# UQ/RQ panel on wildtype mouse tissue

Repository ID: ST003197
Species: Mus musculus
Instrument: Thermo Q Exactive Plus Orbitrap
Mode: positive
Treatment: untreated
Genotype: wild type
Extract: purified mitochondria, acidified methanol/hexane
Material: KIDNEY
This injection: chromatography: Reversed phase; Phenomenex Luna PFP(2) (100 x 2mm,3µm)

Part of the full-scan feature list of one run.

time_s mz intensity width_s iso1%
618 852.557 8.0e4 9 -
618 824.443 6.6e4 1 -
618 851.493 5.9e4 22 -
618 874.486 5.4e4 1 -
618 820.047 4.2e4 1 -
618 822.605 7.1e4 1 -
618 896.503 5.2e4 1 -
618 878.571 7.8e4 10 -
619 826.549 4.6e4 1 -
619 908.611 4.4e4 1 -
619 826.560 5.6e4 2 -
619 880.606 9.5e4 8 -
619 799.677 7.1e4 2 -
619 861.560 5.6e4 1 -
619 875.485 4.9e4 2 -
619 871.561 4.8e4 1 -
619 857.571 4.5e4 2 -
619 793.839 4.9e4 1 -
620 831.577 8.6e4 2 -
620 926.547 4.4e4 2 -
620 848.470 5.1e4 14 -
620 844.527 5.0e4 1 -
620 856.575 8.0e4 5 -
620 853.558 5.0e4 11 -
620 965.490 4.7e4 2 -
621 858.480 1.1e5 7 -
621 878.564 7.6e4 1 -
621 854.551 4.9e4 1 81
621 875.478 3.9e4 1 -
621 826.565 5.2e4 1 -
621 886.545 6.6e4 3 -
621 925.511 6.3e4 31 -
621 875.489 5.3e4 8 -
621 822.611 7.7e4 9 -
622 927.756 7.3e4 2 40
622 881.589 4.0e4 2 -
622 820.044 3.9e4 3 -
622 927.533 4.6e4 3 -
622 966.480 4.2e4 2 -
622 763.479 7.3e4 1 -
622 861.550 6.8e4 2 -
622 869.546 4.4e4 1 -
622 857.575 4.4e4 4 -
622 800.539 5.9e4 8 -
623 941.488 8.6e4 6 -
623 803.544 4.2e4 2 -
623 770.583 9.8e4 0 -
623 863.567 5.1e4 2 -
623 854.560 5.1e4 3 -
623 758.854 4.8e4 18 -
623 822.459 3.9e4 2 -
623 884.507 1.1e5 1 -
623 927.746 6.8e4 3 -
623 793.838 5.3e4 1 -
623 925.745 4.0e4 1 -
623 852.550 7.8e4 2 -
623 771.515 6.8e4 8 -
623 874.717 8.8e4 12 -
623 874.472 7.8e4 2 -
623 826.568 5.1e4 1 -
623 864.457 4.1e4 3 -
623 831.557 7.9e4 1 -
623 802.542 3.9e4 1 -
623 884.519 1.0e5 1 -
624 880.610 8.0e4 1 -
624 895.519 6.1e4 7 -
624 896.501 5.1e4 10 -
624 824.463 6.3e4 2 -
624 858.486 1.1e5 4 -
624 763.497 6.9e4 13 -
624 799.670 6.8e4 1 -
624 890.590 6.6e4 13 -
624 792.196 5.1e4 2 -
624 881.509 4.9e4 1 -
624 820.042 4.3e4 11 -
624 844.529 4.5e4 2 -
624 852.549 7.2e4 2 -
624 861.522 6.1e4 1 -
625 944.502 4.1e4 1 -
625 868.476 5.2e4 10 -
625 770.525 1.0e5 1 -
625 770.584 9.6e4 4 -
625 965.485 5.2e4 5 -
625 719.544 5.1e4 10 -
625 801.548 4.5e4 1 -
625 702.546 5.4e4 5 -
625 884.513 1.1e5 2 -
625 831.557 8.3e4 1 -
625 862.552 5.0e4 1 -
625 826.549 4.9e4 2 -
625 868.484 4.2e4 2 -
626 854.560 8.1e4 2 39
626 874.475 7.5e4 3 -
626 943.487 6.5e4 18 -
626 927.519 4.1e4 1 -
626 766.249 4.3e4 1 -
626 824.440 6.9e4 1 -
626 868.475 5.4e4 9 -
626 908.527 5.1e4 3 -
626 897.504 4.1e4 6 -
626 747.570 1.5e5 1 -
626 927.748 7.5e4 1 -
626 861.536 6.9e4 2 -
626 842.503 4.3e4 1 -
627 895.519 6.6e4 3 -
627 926.548 5.0e4 1 -
627 688.198 5.1e4 12 -
627 869.544 4.0e4 1 -
627 754.555 9.5e4 8 -
627 824.460 6.9e4 16 60
627 799.676 7.9e4 8 -
627 890.581 4.9e4 1 -
627 855.562 4.0e4 1 -
628 605.548 7.9e4 49 -
628 793.838 5.4e4 2 -
628 927.530 4.2e4 1 -
628 797.524 9.5e4 2 -
628 799.536 4.7e4 6 -
628 874.492 6.5e4 3 -
628 771.516 5.0e4 2 -
628 766.250 4.4e4 4 -
628 941.489 9.0e4 11 -
628 878.577 8.8e4 5 42
628 831.577 8.1e4 1 -
628 853.558 5.2e4 14 -
628 871.560 4.1e4 6 -
628 857.575 4.0e4 4 -
629 844.530 5.2e4 5 -
629 965.490 5.0e4 6 -
629 874.720 9.1e4 10 -
629 875.476 4.9e4 2 -
629 884.513 1.2e5 6 -
629 798.541 9.4e4 1 -
629 831.557 8.3e4 1 -
629 863.568 5.3e4 8 -
629 854.553 5.1e4 1 -
629 874.478 6.9e4 5 -
630 822.616 7.7e4 1 -
630 831.576 7.7e4 1 -
630 770.584 8.9e4 2 -
630 793.838 5.9e4 2 -
630 771.506 4.2e4 1 -
630 858.479 1.1e5 1 -
630 852.555 7.2e4 3 -
630 926.548 5.7e4 2 -
630 884.502 9.4e4 1 -
630 805.567 9.0e4 16 -
630 874.704 7.0e4 2 -
630 895.523 6.4e4 3 -
630 792.196 5.8e4 6 -
630 913.568 5.5e4 2 -
630 857.574 4.2e4 1 -
631 908.533 5.0e4 1 -
631 845.548 6.5e4 20 -
631 831.557 9.9e4 3 -
631 770.516 9.7e4 1 -
631 802.547 5.1e4 6 -
631 797.541 9.2e4 2 -
632 799.676 7.8e4 3 -
632 926.560 4.5e4 4 -
632 861.545 5.9e4 2 -
632 771.515 4.6e4 2 -
632 870.561 4.2e4 3 -
632 942.485 6.8e4 6 -
632 908.519 6.1e4 1 -
632 702.545 4.6e4 11 -
632 766.250 4.3e4 2 -
632 753.551 6.0e4 17 -
633 913.570 5.6e4 2 -
633 896.503 5.3e4 6 -
633 805.576 7.0e4 1 -
633 869.553 4.3e4 6 -
633 944.491 4.2e4 3 -
633 747.570 1.4e5 7 -
633 844.531 4.2e4 2 -
633 867.456 7.9e4 3 -
633 719.545 5.0e4 6 -
633 762.221 4.0e4 14 -
633 881.588 4.4e4 1 -
634 797.601 8.7e4 1 -
634 927.747 8.1e4 5 -
634 861.551 7.6e4 1 -
634 874.498 5.3e4 1 74
634 931.537 4.8e4 2 -
634 822.615 6.2e4 1 -
634 845.557 6.9e4 4 -
634 925.739 4.2e4 9 -
634 852.562 7.8e4 5 -
634 799.671 7.8e4 16 -
634 927.753 7.5e4 9 -
634 861.534 6.5e4 2 -
635 878.573 1.0e5 6 45
635 706.535 7.9e4 10 -
635 793.838 6.8e4 3 -
635 792.197 6.4e4 4 -
635 803.547 5.3e4 2 -
635 913.568 4.7e4 3 -
635 944.500 3.9e4 3 -
635 722.506 6.7e4 8 -
635 854.572 8.8e4 13 -
